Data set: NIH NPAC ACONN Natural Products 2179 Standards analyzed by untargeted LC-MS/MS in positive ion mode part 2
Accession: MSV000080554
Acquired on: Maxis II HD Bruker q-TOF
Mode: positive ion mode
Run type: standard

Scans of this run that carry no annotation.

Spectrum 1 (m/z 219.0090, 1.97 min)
159.007  1.000, 143.982  0.370, 158.954  0.119, 140.994  0.119,
97.008  0.090, 219.009  0.073, 145.980  0.060, 125.963  0.057,
134.961  0.055, 150.949  0.052, 99.004  0.052, 143.929  0.051,
200.996  0.047, 141.991  0.037

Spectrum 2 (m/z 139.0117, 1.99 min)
97.007  1.000, 78.997  0.477, 95.010  0.129, 79.020  0.121,
109.010  0.116, 122.969  0.099, 88.993  0.098, 77.987  0.080,
104.957  0.078, 86.992  0.069, 99.000  0.063, 118.016  0.045,
120.992  0.040, 104.014  0.038

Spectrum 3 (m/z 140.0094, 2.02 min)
97.007  1.000, 124.959  0.210, 99.003  0.133, 131.992  0.119,
122.970  0.116, 78.995  0.108, 95.026  0.097, 80.022  0.089,
125.061  0.084, 117.995  0.062, 90.986  0.054, 101.004  0.054,
118.990  0.050, 120.988  0.049

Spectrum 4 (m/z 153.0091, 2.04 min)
97.007  1.000, 78.996  0.309, 140.979  0.284, 141.014  0.245,
110.016  0.222, 115.021  0.136, 104.995  0.130, 123.009  0.114,
88.991  0.114, 118.015  0.110, 122.970  0.110, 132.012  0.093,
127.000  0.092, 138.999  0.086

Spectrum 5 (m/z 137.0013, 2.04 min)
95.008  1.000, 95.999  0.886, 86.992  0.664, 104.014  0.267,
86.004  0.126, 77.986  0.126, 116.001  0.094, 95.054  0.057,
94.942  0.044, 87.997  0.041, 108.960  0.036, 79.013  0.031

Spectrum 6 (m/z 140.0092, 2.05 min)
97.007  1.000, 99.001  0.277, 78.998  0.094, 124.965  0.087,
95.011  0.081, 125.975  0.080, 80.991  0.068, 101.995  0.065,
110.006  0.064, 116.950  0.060, 119.013  0.056, 115.017  0.053,
117.012  0.048, 122.948  0.045

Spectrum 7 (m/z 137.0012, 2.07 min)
95.997  1.000, 95.008  0.857, 86.993  0.761, 77.986  0.458,
86.002  0.448, 104.013  0.399, 125.011  0.091, 108.007  0.085,
116.006  0.083, 74.012  0.063, 87.926  0.053, 87.998  0.053,
98.998  0.052, 88.931  0.044

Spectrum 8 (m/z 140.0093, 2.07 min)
97.007  1.000, 99.003  0.863, 80.992  0.277, 124.963  0.268,
101.993  0.235, 125.969  0.226, 109.011  0.160, 125.005  0.134,
119.013  0.121, 78.998  0.116, 109.977  0.109, 97.993  0.107,
107.009  0.100, 80.025  0.099

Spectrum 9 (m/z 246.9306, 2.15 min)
159.006  1.000, 186.928  0.779, 171.903  0.660, 187.000  0.613,
168.917  0.586, 143.983  0.530, 153.892  0.397, 168.991  0.374,
189.915  0.311, 90.903  0.297, 143.010  0.281, 124.999  0.262,
140.997  0.135, 204.938  0.135

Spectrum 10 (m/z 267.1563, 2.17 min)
267.158  1.000, 144.948  0.332, 79.019  0.218, 109.062  0.190,
131.950  0.162, 206.957  0.156, 249.146  0.086, 146.949  0.083,
220.974  0.077, 119.083  0.074, 123.113  0.065, 178.082  0.062,
129.920  0.061, 162.957  0.056

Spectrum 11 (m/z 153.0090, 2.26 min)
97.007  1.000, 78.996  0.317, 141.016  0.208, 110.018  0.167,
104.993  0.165, 140.982  0.164, 123.006  0.158, 118.018  0.094,
141.987  0.088, 124.983  0.085, 108.990  0.081, 90.979  0.080,
122.969  0.075, 106.973  0.074

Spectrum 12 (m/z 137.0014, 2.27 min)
95.998  1.000, 95.008  0.852, 86.993  0.676, 104.014  0.463,
77.986  0.293, 116.005  0.245, 86.003  0.174, 125.012  0.104,
108.010  0.082, 77.000  0.073, 96.998  0.062, 87.993  0.054,
105.011  0.053, 116.094  0.049

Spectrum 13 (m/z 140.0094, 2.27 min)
99.003  1.000, 97.007  0.885, 78.992  0.310, 110.008  0.310,
119.013  0.213, 124.964  0.201, 79.020  0.176, 125.974  0.156,
106.987  0.148, 110.985  0.125, 104.956  0.109, 80.987  0.107,
117.013  0.107, 122.966  0.094

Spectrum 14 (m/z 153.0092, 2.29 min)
97.008  1.000, 78.995  0.652, 141.017  0.333, 123.007  0.279,
118.015  0.277, 104.994  0.232, 140.979  0.185, 139.000  0.167,
110.017  0.129, 124.985  0.114, 101.012  0.095, 88.993  0.071,
108.989  0.069, 141.987  0.065

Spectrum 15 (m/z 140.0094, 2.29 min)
97.007  1.000, 99.002  0.696, 78.998  0.408, 76.960  0.167,
99.092  0.164, 110.986  0.155, 117.015  0.151, 92.977  0.142,
106.956  0.141, 124.961  0.126, 118.990  0.117, 125.972  0.110,
111.011  0.109, 80.991  0.107

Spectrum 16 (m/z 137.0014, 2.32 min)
86.992  1.000, 95.008  0.999, 95.997  0.783, 77.987  0.419,
86.002  0.341, 104.015  0.301, 125.011  0.130, 97.002  0.094,
105.003  0.081, 116.005  0.053, 106.999  0.048, 87.927  0.047,
107.989  0.040, 81.994  0.035

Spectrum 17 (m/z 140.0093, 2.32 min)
97.008  1.000, 124.964  0.318, 99.002  0.213, 79.022  0.211,
78.995  0.204, 101.991  0.175, 80.990  0.169, 78.952  0.165,
127.953  0.162, 90.989  0.134, 125.972  0.130, 78.008  0.128,
87.991  0.127, 118.992  0.125

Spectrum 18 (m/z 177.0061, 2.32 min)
95.009  1.000, 104.014  0.392, 96.005  0.384, 86.003  0.295,
105.012  0.137, 86.998  0.128, 125.011  0.121, 116.004  0.110,
97.004  0.106, 117.999  0.089, 117.004  0.068, 87.997  0.058,
76.996  0.058, 91.056  0.055

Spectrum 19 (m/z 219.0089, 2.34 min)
159.007  1.000, 143.983  0.316, 140.995  0.183, 219.008  0.093,
122.984  0.086, 99.000  0.073, 158.953  0.065, 97.008  0.048,
168.951  0.046, 78.013  0.044, 196.954  0.041, 163.990  0.041,
161.947  0.040, 174.989  0.040

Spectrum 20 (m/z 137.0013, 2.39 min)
86.993  1.000, 95.008  0.896, 95.998  0.695, 104.015  0.519,
86.002  0.369, 77.987  0.290, 116.005  0.259, 97.004  0.128,
76.999  0.120, 87.999  0.060, 108.000  0.050, 125.012  0.042,
78.993  0.042, 99.006  0.040

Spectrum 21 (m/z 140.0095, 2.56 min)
97.006  1.000, 99.002  0.849, 80.991  0.504, 117.014  0.326,
76.962  0.247, 104.954  0.190, 98.973  0.183, 78.998  0.177,
124.960  0.173, 126.979  0.117, 124.997  0.112, 122.947  0.097,
109.971  0.087, 78.966  0.085

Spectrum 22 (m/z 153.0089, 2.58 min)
97.007  1.000, 78.997  0.383, 141.016  0.250, 110.019  0.225,
140.981  0.150, 141.987  0.146, 109.009  0.141, 118.016  0.135,
90.978  0.120, 101.014  0.111, 74.930  0.101, 132.013  0.098,
124.988  0.098, 123.006  0.092

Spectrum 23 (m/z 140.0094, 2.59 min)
97.007  1.000, 99.002  0.820, 119.017  0.297, 124.965  0.275,
125.972  0.248, 117.012  0.225, 119.002  0.217, 106.952  0.177,
135.955  0.160, 97.963  0.138, 120.986  0.131, 90.990  0.121,
88.995  0.113, 98.978  0.091

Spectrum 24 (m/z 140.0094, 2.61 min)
97.009  1.000, 99.005  0.938, 124.965  0.520, 119.014  0.480,
125.971  0.462, 117.012  0.393, 110.013  0.292, 109.008  0.215,
127.951  0.214, 125.008  0.199, 102.004  0.195, 79.020  0.187,
122.972  0.171, 100.997  0.161

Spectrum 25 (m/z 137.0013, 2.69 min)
95.008  1.000, 86.991  0.710, 104.013  0.651, 95.999  0.649,
86.002  0.377, 77.988  0.254, 116.006  0.159, 87.996  0.053,
95.111  0.042, 87.926  0.040, 100.939  0.037, 117.997  0.033,
109.137  0.033

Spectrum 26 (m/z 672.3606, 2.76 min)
672.367  1.000, 559.281  0.277, 531.287  0.177, 446.195  0.135,
335.127  0.128, 560.284  0.090, 418.202  0.086, 157.097  0.083,
84.080  0.050, 532.289  0.049, 290.104  0.048, 114.054  0.043,
250.075  0.034, 130.110  0.033

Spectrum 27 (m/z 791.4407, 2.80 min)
791.446  1.000, 134.096  0.805, 157.098  0.551, 233.164  0.248,
256.164  0.201, 261.159  0.161, 211.143  0.152, 332.199  0.143,
516.318  0.142, 143.117  0.109, 228.170  0.106, 171.111  0.099,
431.268  0.093, 417.249  0.076

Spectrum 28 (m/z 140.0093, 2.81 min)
99.004  1.000, 97.006  0.796, 78.999  0.330, 118.017  0.308,
124.963  0.267, 89.999  0.260, 80.989  0.251, 119.017  0.251,
101.994  0.197, 118.995  0.187, 117.015  0.181, 122.989  0.170,
125.004  0.165, 107.973  0.157

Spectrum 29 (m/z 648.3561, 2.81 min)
648.359  1.000, 333.167  0.111, 620.360  0.043, 136.972  0.042,
299.163  0.035, 334.173  0.031, 519.284  0.030, 347.675  0.026,
225.166  0.026, 332.666  0.025, 310.181  0.025, 165.059  0.023,
93.071  0.023, 534.237  0.022

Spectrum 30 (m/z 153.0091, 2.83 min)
97.008  1.000, 140.978  0.539, 101.014  0.438, 141.014  0.423,
110.018  0.335, 123.007  0.319, 104.995  0.316, 74.932  0.153,
141.983  0.146, 138.996  0.140, 124.986  0.138, 126.998  0.138,
88.964  0.131, 140.949  0.117
